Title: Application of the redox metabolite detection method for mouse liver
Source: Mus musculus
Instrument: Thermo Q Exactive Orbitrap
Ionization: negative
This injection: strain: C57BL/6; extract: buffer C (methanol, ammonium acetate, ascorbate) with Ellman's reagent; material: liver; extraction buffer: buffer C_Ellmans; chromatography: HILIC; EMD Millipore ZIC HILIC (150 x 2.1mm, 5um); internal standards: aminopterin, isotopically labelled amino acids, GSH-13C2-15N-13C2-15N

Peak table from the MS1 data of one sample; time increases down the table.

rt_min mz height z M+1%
9.68 229.987 5.8e4 - -
9.68 350.975 5.6e4 - -
9.68 187.098 5.0e4 - -
9.68 547.061 4.9e4 - -
9.68 276.987 4.9e4 - -
9.68 331.046 4.5e4 - -
9.68 335.075 4.4e4 - -
9.68 235.121 4.4e4 - -
9.68 527.044 4.4e4 - -
9.68 107.050 4.1e4 - -
9.68 142.999 4.0e4 - -
9.68 321.985 3.8e4 - -
9.68 193.024 3.7e4 - -
9.68 241.145 3.5e4 - -
9.68 93.019 3.5e4 - -
9.68 362.993 3.1e4 - -
9.70 286.060 3.1e4 - -
9.70 326.043 3.0e4 - -
9.70 74.025 1.9e5 - -
9.70 131.035 1.2e5 - -
9.70 346.072 1.2e5 1 27
9.70 96.977 1.1e5 - -
9.70 152.060 9.9e4 - -
9.70 313.061 7.1e4 - -
9.70 285.002 6.4e4 - -
9.70 557.082 4.4e4 - -
9.70 137.024 4.3e4 - -
9.70 546.128 3.2e4 - -
9.70 147.043 3.1e4 - -
9.70 307.115 3.0e4 - -
9.73 162.958 1.4e5 - -
9.73 835.138 1.1e5 1 43
9.73 247.094 1.1e5 - -
9.73 857.122 8.4e4 - -
9.73 423.030 7.0e4 - -
9.73 560.083 6.0e4 - -
9.73 236.031 5.3e4 - -
9.73 154.996 3.8e4 - -
9.75 226.534 4.2e4 - -
9.75 523.098 3.3e4 - -
9.75 525.037 5.0e5 - -
9.75 218.067 1.0e5 - -
9.75 547.019 7.4e4 1 19
9.75 125.007 3.3e4 - -
9.78 503.084 1.7e5 - -
9.78 156.030 1.4e5 - -
9.78 135.045 6.2e4 - -
9.78 114.020 5.0e4 - -
9.80 526.040 9.0e4 - -
9.80 257.982 2.1e5 - -
9.80 278.529 1.0e5 - -
9.80 396.971 8.9e4 - -
9.80 503.093 8.2e4 - -
9.80 215.052 7.9e4 - -
9.80 154.002 6.9e4 - -
9.80 498.043 6.7e4 - -
9.80 171.066 5.9e4 - -
9.80 507.058 5.3e4 - -
9.80 790.942 5.3e4 - -
9.80 220.065 4.9e4 - -
9.80 248.518 4.5e4 - -
9.80 252.022 4.1e4 - -
9.80 138.986 4.0e4 - -
9.80 127.999 3.8e4 - -
9.80 206.030 3.2e4 - -
9.82 580.048 5.4e4 - -
9.83 244.059 4.5e5 - -
9.83 197.057 1.8e5 - -
9.83 224.023 1.4e5 - -
9.83 286.050 1.2e5 - -
9.83 260.071 1.0e5 - -
9.83 213.982 8.9e4 - -
9.83 105.997 8.6e4 - -
9.83 382.544 8.1e4 - -
9.83 137.041 7.1e4 - -
9.83 122.985 6.1e4 - -
9.83 112.040 4.6e4 - -
9.83 99.045 4.2e4 - -
9.83 154.947 3.7e4 - -
9.83 473.081 3.6e4 - -
9.83 100.004 3.5e4 - -
9.83 525.068 3.4e4 - -
9.85 251.024 4.5e5 2 20
9.85 412.065 8.8e4 1 12
9.85 506.053 3.4e5 - -
9.85 686.125 1.6e5 1 31
9.85 320.357 1.5e5 3 29
9.85 175.019 1.4e5 - -
9.85 160.062 1.3e5 - -
9.85 226.083 1.2e5 - -
9.85 205.528 1.2e5 - -
9.85 197.979 8.6e4 - -
9.85 169.062 6.8e4 - -
9.85 214.083 6.1e4 - -
9.85 152.012 5.9e4 - -
9.85 459.065 5.7e4 - -
9.85 179.046 5.4e4 - -
9.85 397.131 5.3e4 - -
9.85 541.003 4.5e4 - -
9.85 169.124 4.3e4 - -
9.85 160.007 4.2e4 - -
9.85 272.955 4.1e4 - -
9.85 122.033 3.7e4 - -
9.85 125.766 3.5e4 - -
9.85 507.047 3.4e4 - -
9.87 435.545 6.0e4 2 41
9.87 390.548 4.7e4 - -
9.88 78.959 4.8e5 - -
9.88 697.055 1.8e5 1 23
9.88 170.998 1.4e5 - -
9.88 174.089 1.0e5 - -
9.88 963.092 1.0e5 1 61
9.88 154.996 7.0e4 - -
9.88 197.977 6.5e4 - -
9.88 229.029 6.2e4 - -
9.88 199.991 6.2e4 - -
9.88 170.995 6.1e4 - -
9.88 858.140 5.0e4 - -
9.88 386.064 4.3e4 - -
9.88 527.032 4.2e4 - -
9.88 683.059 3.9e4 1 40
9.88 91.040 3.9e4 - -
9.88 274.980 3.8e4 - -
9.88 152.035 3.8e4 - -
9.88 153.092 3.7e4 - -
9.88 90.028 3.3e4 - -
9.88 713.021 3.1e4 - -
9.88 390.081 3.1e4 - -
9.88 245.063 3.1e4 - -
9.88 185.039 3.0e4 - -
9.88 199.134 3.0e4 - -
9.90 300.049 1.8e5 - -
9.90 354.073 1.6e5 - -
9.90 402.987 1.6e5 - -
9.90 171.013 1.3e5 - -
9.90 203.050 9.6e4 - -
9.90 212.963 7.9e4 - -
9.90 92.022 6.4e4 - -
9.90 719.035 4.9e4 - -
9.90 869.070 4.9e4 - -
9.90 100.040 4.7e4 - -
9.90 326.961 4.4e4 - -
9.90 95.962 4.2e4 - -
9.90 343.092 3.9e4 - -
9.90 312.173 3.9e4 - -
9.90 155.071 3.8e4 - -
9.90 392.528 3.5e4 - -
9.90 236.037 3.0e4 - -
9.92 526.086 4.8e4 - -
9.92 326.026 4.2e4 - -
9.93 248.984 1.7e5 - -
9.93 131.083 1.1e5 - -
9.93 152.996 5.9e4 - -
9.93 366.966 5.6e4 - -
9.93 389.030 4.8e4 - -
9.93 136.033 4.4e4 - -
9.93 168.013 4.2e4 - -
9.93 331.126 4.0e4 - -
9.93 618.050 3.8e4 - -
9.93 221.182 3.6e4 - -
9.95 380.967 3.1e4 - -
9.95 401.026 4.3e5 - -
9.95 134.047 3.6e5 - -
9.95 304.115 1.0e5 - -
9.95 226.964 9.4e4 - -
9.95 200.174 6.3e4 - -
9.95 733.077 5.9e4 - -
9.95 404.990 4.9e4 - -
9.95 370.023 4.4e4 - -
9.95 423.009 4.1e4 - -
9.95 472.063 4.1e4 - -
9.95 317.028 4.0e4 - -
9.95 384.977 3.9e4 - -
9.95 208.962 3.6e4 - -
9.95 334.126 3.3e4 - -
9.97 537.016 1.2e5 1 5
9.97 515.034 4.5e4 - -
9.97 351.006 4.3e4 - -
9.98 192.988 4.8e5 - -
9.98 365.003 3.0e5 1 9
9.98 171.014 2.0e5 - -
9.98 371.020 1.4e5 - -
9.98 169.087 5.5e4 - -
9.98 386.982 4.3e4 - -
9.98 216.135 3.4e4 - -
9.98 538.979 3.2e4 - -
9.98 171.019 3.2e4 - -
9.98 417.985 3.0e4 - -
9.98 439.050 3.0e4 - -
10.00 598.037 8.9e4 1 25
10.00 218.031 7.7e4 - -
10.00 620.022 5.2e4 - -
10.00 347.060 4.9e4 - -
10.00 170.028 4.7e4 - -
10.00 113.061 4.0e4 - -
10.00 273.038 3.7e4 - -
10.00 214.970 3.6e4 - -
10.00 107.050 3.5e4 - -
10.00 159.066 3.0e4 - -
10.00 403.028 3.0e4 - -
10.02 290.968 7.9e4 - -
10.02 595.023 3.0e4 - -
10.04 211.001 1.5e5 - -
10.04 448.005 9.2e4 - -
10.04 421.039 8.8e4 - -
10.04 118.041 7.2e4 - -
10.04 517.025 5.9e4 - -
10.04 385.016 5.8e4 - -
10.04 93.001 5.2e4 - -
10.04 337.056 5.1e4 - -
10.04 323.014 5.0e4 - -
10.04 341.026 4.7e4 - -
10.04 553.047 4.2e4 - -
10.04 341.005 3.9e4 - -
10.04 750.063 3.6e4 - -
10.04 689.042 3.6e4 - -
10.04 116.080 3.3e4 - -
10.04 413.075 3.1e4 - -
10.04 233.191 3.0e4 - -
10.08 73.029 3.1e5 - -
10.08 466.003 5.9e4 1 35
10.08 365.053 4.9e4 - -
10.08 127.999 4.3e4 - -
10.08 800.074 4.2e4 - -
10.08 154.087 3.0e4 - -
10.09 408.047 2.8e5 - -
10.09 390.037 1.9e5 - -
10.11 385.063 2.9e5 1 18
10.11 245.971 2.6e5 - -
10.11 790.942 2.2e5 - -
10.11 364.992 2.0e5 1 14
10.11 280.023 1.9e5 - -
10.11 533.066 1.9e5 1 21
10.11 375.038 1.8e5 1 19
10.11 138.986 1.3e5 - -
10.11 260.993 1.2e5 - -
10.11 647.067 1.1e5 1 17
10.11 586.993 1.1e5 1 25
10.11 564.964 9.6e4 - -
10.11 111.020 8.5e4 - -
10.11 393.049 8.3e4 - -
10.11 247.049 7.3e4 - -
10.11 570.997 7.2e4 - -
10.11 350.976 6.7e4 - -
10.11 229.987 5.9e4 - -
10.11 177.029 5.9e4 - -
10.11 499.061 5.8e4 - -
10.11 276.987 5.3e4 - -
10.11 88.012 5.3e4 - -
10.11 103.040 5.2e4 - -
10.11 321.986 4.9e4 - -
10.11 557.082 4.7e4 - -
10.11 332.063 4.6e4 - -
10.11 374.042 4.6e4 - -
10.11 217.016 4.1e4 - -
10.11 494.047 4.1e4 - -
10.11 197.977 4.0e4 - -
10.11 123.902 3.6e4 - -
10.11 340.125 3.4e4 - -
10.13 345.011 1.9e5 1 12
10.13 357.104 1.2e5 1 17
10.15 99.009 5.1e5 - -
10.15 487.101 4.4e5 1 18
10.15 85.030 3.2e5 - -
10.15 428.027 2.5e5 1 15
10.15 419.068 2.3e5 1 14
10.15 203.067 2.2e5 - -
10.15 185.057 1.8e5 - -
10.15 303.035 1.7e5 2 36
10.15 628.059 1.7e5 1 17
10.15 425.039 8.7e4 - -
10.15 425.004 7.2e4 - -
10.15 230.022 5.8e4 - -
10.15 493.027 5.7e4 - -
10.15 406.032 4.7e4 - -
10.15 820.088 4.6e4 - -
10.15 93.019 3.9e4 - -
10.15 166.044 3.9e4 - -
10.15 197.996 3.3e4 - -
10.15 424.043 3.1e4 - -
10.17 537.038 4.4e4 - -
10.18 361.018 3.1e5 1 11
10.18 168.991 1.9e5 - -
10.18 407.028 1.0e5 - -
10.18 379.029 9.6e4 - -
10.18 443.014 5.4e4 - -
10.18 679.131 4.1e4 - -
10.18 644.025 3.5e4 - -
10.18 225.049 3.5e4 - -
10.18 147.036 3.2e4 - -
10.18 123.056 3.1e4 - -
10.22 101.024 4.9e5 1 4
10.22 207.015 2.1e5 - -
10.22 83.014 1.5e5 - -
10.22 193.024 9.9e4 - -
10.22 164.057 8.2e4 - -
10.22 258.038 6.8e4 - -
10.22 149.034 5.8e4 - -
10.22 174.052 5.3e4 - -
10.22 137.024 4.4e4 - -
10.22 99.045 4.0e4 - -
10.22 304.989 3.5e4 - -
10.22 246.977 3.0e4 - -
10.26 135.971 4.9e5 - -
10.26 163.025 2.8e5 - -
10.26 75.009 2.0e5 - -
10.26 343.029 1.0e5 1 13
10.26 130.999 9.0e4 - -
10.26 294.994 8.8e4 - -
10.26 213.002 7.4e4 - -
10.26 390.982 6.6e4 - -
10.26 441.050 5.3e4 - -
10.26 361.039 5.1e4 1 25
10.26 190.036 4.0e4 - -
10.26 147.036 4.0e4 - -
10.26 366.991 3.8e4 - -
10.26 313.004 3.8e4 - -
10.26 372.971 3.8e4 - -
10.29 152.981 2.5e5 - -
10.29 405.029 1.2e5 - -
10.29 423.040 1.0e5 - -
10.29 192.973 8.4e4 - -
10.29 281.028 6.6e4 - -
10.29 228.997 4.0e4 - -
10.29 145.124 3.7e4 - -
10.29 184.977 3.3e4 - -
10.29 164.981 3.1e4 - -
10.29 142.999 3.0e4 - -
10.33 251.017 4.1e4 - -
10.33 198.954 3.1e4 - -
10.33 127.004 3.0e4 - -
10.35 539.067 6.5e4 1 20
10.37 252.994 5.3e4 - -
10.37 171.066 4.9e4 - -
10.37 103.004 4.5e4 - -
10.37 561.050 4.3e4 - -
10.37 152.035 3.7e4 - -
10.37 382.551 3.3e4 - -
10.37 239.034 3.1e4 - -
10.40 369.022 2.9e5 1 10
10.40 173.016 2.1e5 - -
10.40 267.074 1.0e5 1 14
10.40 391.004 8.6e4 - -
10.40 188.940 4.2e4 - -
10.40 231.028 4.2e4 - -
10.40 695.091 3.6e4 - -
10.40 166.041 3.4e4 - -
10.40 150.002 3.4e4 - -
10.44 275.125 3.4e5 1 12
10.44 257.982 3.2e5 1 12
10.44 90.971 2.4e5 - -
10.44 503.055 2.3e5 1 28
10.44 124.007 1.9e5 - -
10.44 332.063 1.4e5 - -
10.44 426.938 1.3e5 1 18
10.44 156.943 1.2e5 - -
10.44 570.998 1.1e5 1 27
10.44 351.057 8.7e4 - -
10.44 96.977 8.1e4 - -
10.44 260.993 7.3e4 - -
10.44 375.038 6.9e4 - -
10.44 197.977 5.2e4 - -
10.44 297.107 4.5e4 - -
10.44 154.948 4.3e4 - -
10.44 228.932 4.1e4 - -
10.44 276.987 4.1e4 - -
10.44 340.125 4.1e4 - -
10.44 362.994 3.6e4 - -
10.44 416.948 3.3e4 - -
10.44 74.994 3.1e4 - -
10.44 232.925 3.1e4 - -
10.44 253.002 3.1e4 - -
10.48 122.968 6.5e4 - -
10.48 140.978 6.4e4 - -
10.48 222.915 5.2e4 - -
10.48 219.969 3.4e4 - -
10.51 236.988 5.6e4 - -
10.51 154.996 4.8e4 - -
10.51 166.023 3.5e4 - -
10.51 365.037 3.1e4 - -
10.51 96.985 3.0e4 - -
10.53 445.017 5.1e4 - -
10.55 396.971 5.7e4 - -
10.55 337.078 4.6e4 - -
10.55 473.081 3.4e4 - -
10.55 307.989 3.4e4 - -
10.55 155.071 3.1e4 - -
10.55 116.960 3.1e4 - -
10.59 105.019 4.7e5 - -
10.59 237.989 9.0e4 - -
10.59 259.971 7.7e4 - -
10.59 177.004 6.9e4 - -
10.59 133.009 6.7e4 - -
10.59 133.019 6.7e4 - -
10.59 238.911 5.5e4 - -
10.59 93.019 4.0e4 - -
10.59 159.066 3.1e4 - -
10.61 322.045 2.8e5 1 9
10.61 312.995 5.0e4 - -
10.61 420.022 4.7e4 - -
